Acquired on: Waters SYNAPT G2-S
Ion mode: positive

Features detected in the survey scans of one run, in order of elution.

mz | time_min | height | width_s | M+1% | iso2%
335.111 | 5.95 | 7.2e2 | 7 | - | -
319.134 | 5.96 | 1.2e3 | 5 | - | -
310.175 | 5.96 | 7.0e2 | 13 | - | -
244.127 | 5.96 | 6.5e2 | 6 | 27 | -
168.066 | 5.96 | 6.0e2 | 7 | - | -
152.071 | 5.96 | 4.0e2 | 7 | - | -
271.064 | 5.98 | 7.6e2 | 6 | - | -
266.150 | 6.00 | 1.1e3 | 6 | 16 | -
313.120 | 6.00 | 6.0e2 | 5 | - | -
146.080 | 6.00 | 4.8e2 | 6 | - | -
322.141 | 6.02 | 6.6e2 | 4 | - | -
120.065 | 6.02 | 4.4e2 | 8 | - | -
238.143 | 6.02 | 4.3e2 | 8 | - | -
247.140 | 6.02 | 4.1e2 | 6 | - | -
382.109 | 6.03 | 1.1e3 | 4 | - | -
300.150 | 6.03 | 5.6e2 | 11 | - | -
159.112 | 6.03 | 5.2e2 | 8 | - | -
101.035 | 6.03 | 4.5e2 | 12 | - | -
243.144 | 6.03 | 4.3e2 | 9 | - | -
684.202 | 6.03 | 4.0e2 | 36 | - | -
156.102 | 6.05 | 9.6e2 | 9 | - | -
242.152 | 6.05 | 7.6e2 | 7 | - | -
283.139 | 6.05 | 7.0e2 | 8 | - | -
171.095 | 6.05 | 4.6e2 | 10 | - | -
361.362 | 6.05 | 4.4e2 | 18 | - | -
148.097 | 6.05 | 4.3e2 | 17 | - | -
234.108 | 6.05 | 4.0e2 | 25 | - | -
118.061 | 6.07 | 2.3e3 | 13 | - | -
173.092 | 6.07 | 1.0e3 | 6 | - | -
204.032 | 6.07 | 8.1e2 | 8 | - | -
271.060 | 6.08 | 5.0e2 | 8 | - | -
159.076 | 6.08 | 4.9e2 | 9 | - | -
143.082 | 6.08 | 4.1e2 | 11 | - | -
189.087 | 6.10 | 1.8e3 | 6 | 10 | -
180.101 | 6.10 | 1.1e3 | 15 | - | -
231.158 | 6.10 | 5.0e2 | 13 | - | -
297.166 | 6.10 | 4.4e2 | 11 | - | -
180.086 | 6.12 | 8.2e2 | 20 | - | -
239.138 | 6.12 | 7.5e2 | 6 | - | -
276.158 | 6.12 | 6.1e2 | 10 | - | -
111.055 | 6.12 | 5.7e2 | 16 | - | -
448.057 | 6.12 | 4.8e2 | 6 | - | -
432.085 | 6.12 | 4.1e2 | 7 | - | -
342.191 | 6.12 | 4.0e2 | 6 | - | -
128.082 | 6.14 | 1.7e3 | 15 | - | -
104.071 | 6.14 | 1.3e3 | 14 | - | -
112.076 | 6.14 | 4.4e2 | 5 | - | -
257.080 | 6.14 | 4.3e2 | 6 | - | -
332.133 | 6.15 | 6.4e2 | 7 | - | -
297.716 | 6.15 | 6.2e2 | 8 | - | -
319.125 | 6.15 | 5.7e2 | 8 | - | -
194.117 | 6.17 | 2.2e3 | 9 | - | -
279.133 | 6.17 | 1.5e3 | 11 | 20 | -
592.295 | 6.17 | 1.4e3 | 7 | 27 | -
164.070 | 6.17 | 1.3e3 | 9 | 10 | -
335.098 | 6.17 | 7.0e2 | 7 | - | -
211.143 | 6.17 | 6.3e2 | 9 | - | -
245.112 | 6.17 | 5.8e2 | 10 | - | -
271.079 | 6.17 | 4.5e2 | 17 | - | -
128.043 | 6.17 | 4.4e2 | 14 | - | -
141.066 | 6.19 | 1.2e3 | 6 | - | -
273.109 | 6.19 | 9.7e2 | 6 | - | -
222.097 | 6.19 | 4.1e2 | 19 | - | -
702.267 | 6.19 | 4.0e2 | 7 | - | -
163.060 | 6.22 | 2.1e3 | 17 | - | -
325.112 | 6.22 | 1.7e3 | 9 | 14 | -
360.149 | 6.22 | 1.3e3 | 7 | - | -
346.221 | 6.22 | 1.3e3 | 12 | 28 | -
228.068 | 6.22 | 7.3e2 | 6 | - | -
343.122 | 6.22 | 5.3e2 | 6 | - | -
702.260 | 6.22 | 5.1e2 | 7 | - | -
315.164 | 6.22 | 4.3e2 | 7 | - | -
289.091 | 6.23 | 1.0e3 | 9 | - | -
109.029 | 6.23 | 7.0e2 | 10 | - | -
347.096 | 6.23 | 5.9e2 | 8 | - | -
311.074 | 6.23 | 5.1e2 | 7 | - | -
198.096 | 6.23 | 5.0e2 | 8 | - | -
273.180 | 6.25 | 1.2e3 | 13 | - | -
316.211 | 6.25 | 1.0e3 | 6 | - | -
286.175 | 6.25 | 8.9e2 | 8 | - | -
130.098 | 6.25 | 8.8e2 | 8 | - | -
342.189 | 6.25 | 7.5e2 | 8 | - | -
310.175 | 6.25 | 7.0e2 | 6 | - | -
122.060 | 6.25 | 5.2e2 | 5 | - | -
288.074 | 6.25 | 5.1e2 | 8 | - | -
547.101 | 6.25 | 4.3e2 | 13 | - | -
367.148 | 6.27 | 2.0e3 | 13 | 20 | -
298.091 | 6.27 | 1.1e3 | 7 | - | -
281.112 | 6.27 | 8.1e2 | 10 | - | -
126.022 | 6.27 | 5.7e2 | 9 | - | -
302.085 | 6.27 | 4.5e2 | 9 | - | -
203.102 | 6.27 | 4.3e2 | 9 | - | -
269.126 | 6.27 | 4.1e2 | 9 | - | -
247.107 | 6.27 | 4.1e2 | 9 | - | -
142.086 | 6.30 | 1.7e3 | 7 | - | -
247.164 | 6.30 | 1.3e3 | 11 | - | -
279.154 | 6.30 | 1.1e3 | 12 | - | -
138.055 | 6.30 | 5.4e2 | 18 | - | -
170.064 | 6.30 | 4.1e2 | 5 | - | -
338.086 | 6.32 | 1.4e3 | 6 | - | -
216.123 | 6.32 | 1.3e3 | 8 | - | -
258.096 | 6.32 | 1.3e3 | 8 | - | -
339.089 | 6.32 | 6.5e2 | 12 | - | -
246.133 | 6.32 | 5.8e2 | 10 | - | -
208.096 | 6.32 | 4.6e2 | 7 | - | -
175.108 | 6.32 | 4.5e2 | 15 | - | -
295.164 | 6.34 | 1.6e3 | 11 | 24 | -
339.085 | 6.34 | 1.1e3 | 6 | - | -
244.129 | 6.34 | 1.0e3 | 10 | - | -
176.091 | 6.34 | 8.5e2 | 6 | - | -
219.047 | 6.34 | 6.7e2 | 9 | - | -
162.055 | 6.34 | 5.6e2 | 10 | - | -
115.087 | 6.34 | 5.4e2 | 17 | - | -
243.064 | 6.34 | 4.6e2 | 6 | - | -
453.143 | 6.35 | 1.6e3 | 10 | - | -
422.101 | 6.35 | 1.2e3 | 13 | 30 | -
519.113 | 6.35 | 1.1e3 | 12 | 26 | -
189.033 | 6.35 | 8.3e2 | 12 | - | -
296.166 | 6.35 | 6.4e2 | 10 | - | -
132.102 | 6.35 | 5.4e2 | 18 | - | -
498.135 | 6.35 | 4.7e2 | 12 | - | -
535.088 | 6.37 | 1.6e3 | 13 | 25 | 20
251.138 | 6.37 | 1.5e3 | 18 | - | -
212.092 | 6.37 | 1.2e3 | 6 | - | -
323.160 | 6.37 | 6.4e2 | 7 | - | -
182.092 | 6.37 | 5.0e2 | 12 | - | -
491.098 | 6.39 | 1.0e3 | 11 | - | -
335.072 | 6.39 | 9.9e2 | 5 | - | -
448.059 | 6.39 | 9.2e2 | 4 | - | -
307.078 | 6.39 | 9.2e2 | 6 | 21 | -
410.104 | 6.39 | 8.2e2 | 4 | - | -
432.086 | 6.39 | 7.8e2 | 4 | - | -
231.145 | 6.39 | 7.8e2 | 11 | - | -
338.171 | 6.39 | 5.1e2 | 7 | - | -
271.127 | 6.39 | 4.9e2 | 6 | - | -
143.033 | 6.39 | 4.1e2 | 50 | - | -
311.159 | 6.40 | 1.3e3 | 9 | 20 | -
213.123 | 6.40 | 8.0e2 | 19 | - | -
230.115 | 6.40 | 7.8e2 | 30 | - | -
158.081 | 6.42 | 1.8e3 | 16 | - | -
154.050 | 6.42 | 1.2e3 | 6 | - | -
157.097 | 6.42 | 1.1e3 | 16 | - | -
100.076 | 6.42 | 7.5e2 | 15 | - | -
158.093 | 6.42 | 6.6e2 | 16 | - | -
196.097 | 6.42 | 6.5e2 | 14 | - | -
177.132 | 6.42 | 5.1e2 | 11 | - | -
113.071 | 6.42 | 4.7e2 | 12 | - | -
291.103 | 6.42 | 4.5e2 | 12 | - | -
166.086 | 6.44 | 2.1e3 | 12 | 10 | -
341.170 | 6.44 | 8.8e2 | 7 | - | -
362.215 | 6.44 | 8.7e2 | 10 | - | -
224.128 | 6.44 | 8.3e2 | 15 | - | -
120.081 | 6.44 | 8.1e2 | 8 | - | -
175.119 | 6.44 | 6.2e2 | 16 | - | -
199.119 | 6.44 | 3.9e2 | 8 | - | -
289.175 | 6.46 | 1.1e3 | 20 | - | -
342.189 | 6.46 | 1.0e3 | 5 | - | -
116.071 | 6.46 | 9.8e2 | 33 | - | -
332.206 | 6.46 | 6.8e2 | 10 | 20 | -
333.114 | 6.46 | 4.9e2 | 14 | - | -
170.081 | 6.46 | 4.8e2 | 13 | - | -
345.092 | 6.48 | 2.1e3 | 6 | 17 | -
171.065 | 6.48 | 1.8e3 | 6 | - | -
547.104 | 6.48 | 1.2e3 | 6 | - | -
347.097 | 6.48 | 1.1e3 | 7 | - | -
319.095 | 6.48 | 8.5e2 | 9 | - | -
305.160 | 6.48 | 7.1e2 | 12 | - | -
283.128 | 6.48 | 6.4e2 | 21 | - | -
367.074 | 6.48 | 5.2e2 | 12 | - | -
333.117 | 6.48 | 4.9e2 | 8 | - | -
311.077 | 6.48 | 4.7e2 | 8 | - | -
171.113 | 6.50 | 2.3e3 | 15 | 11 | -
526.175 | 6.50 | 2.0e3 | 6 | 19 | -
152.034 | 6.50 | 1.6e3 | 7 | - | -
531.130 | 6.50 | 6.5e2 | 7 | - | -
220.081 | 6.50 | 4.2e2 | 16 | - | -
166.053 | 6.52 | 1.1e3 | 8 | - | -
213.134 | 6.52 | 5.3e2 | 9 | - | -
132.012 | 6.52 | 4.5e2 | 7 | - | -
383.047 | 6.52 | 4.4e2 | 10 | - | -
149.027 | 6.54 | 1.3e3 | 20 | - | -
281.113 | 6.54 | 8.0e2 | 9 | - | -
238.070 | 6.54 | 5.1e2 | 14 | - | -
174.076 | 6.54 | 4.7e2 | 8 | - | -
293.079 | 6.55 | 1.1e3 | 6 | - | -
189.033 | 6.55 | 8.9e2 | 9 | - | -
475.125 | 6.55 | 8.8e2 | 4 | - | -
227.091 | 6.55 | 7.8e2 | 6 | - | -
230.111 | 6.55 | 5.8e2 | 9 | - | -
454.145 | 6.55 | 5.5e2 | 4 | - | -
235.107 | 6.55 | 5.3e2 | 7 | - | -
128.107 | 6.55 | 5.3e2 | 18 | - | -
393.098 | 6.55 | 5.0e2 | 8 | - | -
497.132 | 6.57 | 1.8e3 | 9 | 20 | -
244.128 | 6.57 | 1.1e3 | 7 | - | -
182.081 | 6.57 | 7.9e2 | 7 | - | -
291.144 | 6.57 | 7.6e2 | 8 | - | -
302.085 | 6.57 | 7.2e2 | 5 | - | -
147.077 | 6.57 | 6.3e2 | 17 | - | -
254.069 | 6.59 | 6.5e2 | 6 | - | -
